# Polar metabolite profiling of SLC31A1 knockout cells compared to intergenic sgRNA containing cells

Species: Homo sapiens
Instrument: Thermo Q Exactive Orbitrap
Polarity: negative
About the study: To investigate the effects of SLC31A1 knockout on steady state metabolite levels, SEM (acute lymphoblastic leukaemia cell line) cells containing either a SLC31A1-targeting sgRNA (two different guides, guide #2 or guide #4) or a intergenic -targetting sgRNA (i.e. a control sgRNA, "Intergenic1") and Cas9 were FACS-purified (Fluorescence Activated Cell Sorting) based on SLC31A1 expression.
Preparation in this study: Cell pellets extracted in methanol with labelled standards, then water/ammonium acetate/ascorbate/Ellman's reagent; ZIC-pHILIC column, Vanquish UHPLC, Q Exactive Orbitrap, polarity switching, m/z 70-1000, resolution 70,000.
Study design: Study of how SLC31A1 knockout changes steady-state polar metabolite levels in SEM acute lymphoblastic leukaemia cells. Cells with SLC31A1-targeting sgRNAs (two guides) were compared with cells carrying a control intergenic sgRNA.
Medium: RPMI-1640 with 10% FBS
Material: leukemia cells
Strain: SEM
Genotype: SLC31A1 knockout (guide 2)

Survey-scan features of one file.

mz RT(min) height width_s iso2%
335.043 9.76 4.4e5 10 -
344.976 9.76 3.1e5 10 -
323.042 9.76 2.8e5 13 -
336.062 9.76 2.0e5 9 -
77.028 9.76 1.2e5 6 -
373.041 9.76 1.1e5 20 -
396.998 9.76 9.6e4 13 -
202.997 9.76 9.0e4 10 -
305.051 9.78 5.6e5 30 -
305.032 9.78 4.0e5 13 -
197.915 9.78 3.2e5 10 -
108.042 9.78 3.0e5 12 -
266.999 9.78 1.6e5 12 -
186.026 9.78 1.6e5 10 -
321.047 9.78 1.5e5 31 -
295.067 9.78 1.3e5 38 -
297.912 9.78 1.3e5 22 -
197.968 9.78 1.2e5 44 -
239.020 9.78 1.0e5 13 -
304.036 9.78 9.2e4 24 -
361.078 9.80 2.3e5 17 -
292.067 9.80 2.1e5 9 -
381.104 9.80 1.3e5 8 -
320.011 9.80 1.2e5 14 -
203.056 9.80 9.3e4 10 -
259.057 9.80 9.2e4 10 -
333.083 9.82 2.0e5 12 -
95.962 9.82 1.6e5 15 -
334.048 9.82 1.5e5 9 -
283.046 9.82 1.2e5 36 -
276.053 9.82 1.1e5 8 -
351.057 9.82 1.0e5 22 -
399.057 9.82 9.0e4 37 -
383.063 9.82 8.5e4 27 -
315.081 9.84 1.3e6 12 -
154.027 9.84 4.4e5 10 -
377.073 9.84 4.3e5 21 -
369.047 9.84 3.5e5 25 -
659.233 9.84 2.3e5 9 -
262.057 9.84 2.0e5 13 -
228.051 9.84 1.9e5 13 -
315.069 9.84 1.7e5 13 -
695.248 9.84 1.5e5 7 -
331.055 9.84 1.4e5 8 -
337.041 9.84 1.3e5 13 -
498.147 9.84 1.2e5 8 -
139.040 9.84 1.2e5 36 -
306.064 9.84 1.2e5 9 -
337.094 9.84 1.1e5 5 -
333.027 9.84 1.0e5 20 -
129.032 9.84 9.4e4 9 -
100.986 9.84 9.1e4 49 -
212.056 9.84 8.5e4 22 -
78.959 9.86 6.3e5 13 -
329.112 9.86 5.5e5 9 -
151.994 9.86 5.2e5 40 -
147.043 9.86 3.4e5 9 -
218.067 9.86 3.4e5 10 -
122.985 9.86 3.1e5 13 -
168.043 9.86 2.6e5 12 -
242.067 9.86 1.6e5 23 -
842.304 9.86 1.6e5 6 -
112.040 9.86 1.5e5 12 -
321.095 9.86 1.0e5 8 -
240.051 9.86 8.9e4 17 -
275.041 9.87 8.7e5 38 -
168.028 9.87 7.1e5 15 -
108.003 9.87 4.4e5 7 -
290.052 9.87 4.2e5 12 -
114.020 9.87 3.9e5 12 -
134.049 9.87 3.7e5 9 -
197.974 9.87 3.0e5 32 -
279.036 9.87 3.0e5 21 -
156.030 9.87 2.7e5 13 -
149.024 9.87 2.7e5 13 -
681.217 9.87 1.9e5 9 -
137.024 9.87 1.9e5 32 -
175.038 9.87 1.5e5 10 -
151.056 9.87 1.4e5 7 -
184.002 9.87 1.1e5 14 -
244.046 9.87 1.0e5 45 -
134.046 9.89 4.2e5 10 -
193.014 9.89 4.0e5 16 -
207.051 9.89 2.3e5 13 -
146.000 9.89 2.3e5 9 -
162.041 9.89 2.3e5 18 -
146.095 9.89 1.7e5 8 -
159.041 9.89 1.5e5 23 -
864.286 9.89 1.3e5 8 -
378.076 9.89 8.6e4 10 -
160.025 9.91 1.0e6 38 -
88.040 9.91 2.6e5 13 -
159.030 9.91 2.1e5 16 -
98.025 9.91 1.3e5 58 -
365.073 9.91 1.3e5 38 -
334.059 9.91 8.9e4 17 -
243.051 9.93 1.9e5 28 -
174.033 9.93 1.6e5 8 -
194.046 9.95 4.1e5 12 -
181.014 9.95 2.7e5 25 -
